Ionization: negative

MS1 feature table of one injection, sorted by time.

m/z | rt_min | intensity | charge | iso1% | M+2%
133.011 | 2.60 | 2.5e1 | - | - | -
551.102 | 2.61 | 7.1e1 | 1 | 34 | -
435.092 | 2.62 | 8.2e1 | - | - | -
494.078 | 2.63 | 1.3e1 | - | - | -
165.027 | 2.63 | 9.0e0 | - | - | -
114.056 | 2.65 | 2.7e1 | - | - | -
360.013 | 2.66 | 2.4e1 | - | - | -
156.063 | 2.66 | 1.9e1 | - | - | -
372.044 | 2.66 | 1.6e1 | - | - | -
429.986 | 2.66 | 1.5e1 | - | - | -
414.995 | 2.66 | 4.4e1 | - | - | -
439.941 | 2.67 | 3.3e1 | - | - | -
153.018 | 2.67 | 3.0e1 | - | - | -
459.988 | 2.67 | 2.8e1 | - | - | -
559.087 | 2.67 | 1.4e1 | - | - | -
370.996 | 2.67 | 1.2e1 | - | - | -
133.048 | 2.68 | 2.4e1 | - | - | -
501.181 | 2.69 | 2.8e1 | - | - | -
565.049 | 2.69 | 1.8e1 | - | - | -
359.031 | 2.71 | 3.0e1 | - | - | -
102.948 | 2.72 | 1.2e1 | - | - | -
408.030 | 2.73 | 3.3e1 | - | - | -
551.101 | 2.73 | 3.1e1 | - | - | -
309.118 | 2.73 | 1.3e1 | - | - | -
103.919 | 2.74 | 1.1e1 | - | - | -
643.113 | 2.74 | 8.1e0 | - | - | -
1049.284 | 2.76 | 2.9e1 | - | - | -
279.955 | 2.77 | 8.3e1 | - | - | -
419.015 | 2.77 | 6.8e1 | - | - | -
226.034 | 2.77 | 3.8e1 | - | - | -
182.046 | 2.77 | 2.7e1 | - | - | -
403.053 | 2.77 | 1.7e1 | - | - | -
453.079 | 2.77 | 1.0e1 | - | - | -
160.038 | 2.77 | 3.6e1 | - | - | -
433.043 | 2.77 | 2.8e1 | - | - | -
236.972 | 2.77 | 2.3e1 | - | - | -
514.199 | 2.77 | 1.6e1 | - | - | -
612.140 | 2.78 | 1.7e1 | - | - | -
620.027 | 2.79 | 1.5e1 | - | - | -
385.082 | 2.80 | 3.9e1 | - | - | -
556.165 | 2.83 | 4.4e1 | - | - | -
409.968 | 2.83 | 3.6e1 | - | - | -
183.014 | 2.83 | 1.8e1 | - | - | -
657.077 | 2.83 | 1.2e1 | - | - | -
279.114 | 2.83 | 8.1e0 | - | - | -
360.016 | 2.84 | 4.1e1 | - | - | -
400.012 | 2.84 | 1.1e1 | - | - | -
137.009 | 2.86 | 5.3e1 | - | - | -
577.007 | 2.87 | 7.4e1 | - | - | -
476.081 | 2.88 | 1.7e1 | - | - | -
575.991 | 2.88 | 9.1e0 | - | - | -
613.165 | 2.88 | 1.0e1 | - | - | -
611.148 | 2.89 | 4.5e1 | - | - | -
727.183 | 2.90 | 2.8e1 | - | - | -
121.028 | 2.90 | 2.2e1 | - | - | -
620.022 | 2.90 | 9.7e0 | - | - | -
102.947 | 2.91 | 1.3e1 | - | - | -
223.062 | 2.92 | 4.4e1 | - | - | -
594.152 | 2.92 | 2.1e1 | - | - | -
134.863 | 2.92 | 9.1e0 | - | - | -
179.056 | 2.93 | 1.7e1 | - | - | -
612.137 | 2.93 | 1.3e1 | - | - | -
463.049 | 2.94 | 8.9e1 | - | - | -
533.145 | 2.94 | 2.4e1 | - | - | -
568.198 | 2.95 | 3.6e1 | - | - | -
103.920 | 2.95 | 1.0e1 | - | - | -
611.137 | 2.96 | 2.9e1 | - | - | -
465.092 | 2.97 | 1.4e1 | - | - | -
781.108 | 2.98 | 3.4e1 | - | - | -
295.086 | 2.98 | 1.8e1 | - | - | -
345.998 | 2.99 | 8.5e1 | - | - | -
432.000 | 2.99 | 6.6e1 | - | - | -
158.975 | 2.99 | 3.1e1 | - | - | -
253.928 | 2.99 | 1.6e1 | - | - | -
134.867 | 2.99 | 1.2e1 | - | - | -
664.041 | 2.99 | 1.1e1 | - | - | -
203.974 | 3.00 | 1.5e1 | - | - | -
191.023 | 3.00 | 1.0e1 | - | - | -
422.025 | 3.02 | 1.8e1 | - | - | -
457.141 | 3.03 | 3.0e1 | - | - | -
517.144 | 3.04 | 2.9e1 | - | - | -
132.868 | 3.04 | 1.0e1 | - | - | -
405.144 | 3.04 | 3.0e1 | - | - | -
600.085 | 3.04 | 1.6e1 | - | - | -
620.021 | 3.04 | 1.2e1 | - | - | -
223.061 | 3.05 | 3.5e1 | - | - | -
306.087 | 3.05 | 1.1e1 | - | - | -
358.027 | 3.06 | 7.4e1 | - | - | -
134.991 | 3.09 | 8.1e0 | - | - | -
565.054 | 3.09 | 1.2e1 | - | - | -
170.836 | 3.09 | 1.1e1 | - | - | -
536.179 | 3.10 | 8.1e0 | - | - | -
223.059 | 3.11 | 3.6e1 | - | - | -
103.920 | 3.11 | 1.0e1 | - | - | -
162.985 | 3.11 | 9.1e0 | - | - | -
438.041 | 3.13 | 5.3e1 | - | - | -
137.008 | 3.13 | 5.3e1 | - | - | -
361.109 | 3.13 | 3.6e1 | - | - | -
511.091 | 3.14 | 2.9e1 | - | - | -
134.867 | 3.14 | 8.1e0 | - | - | -
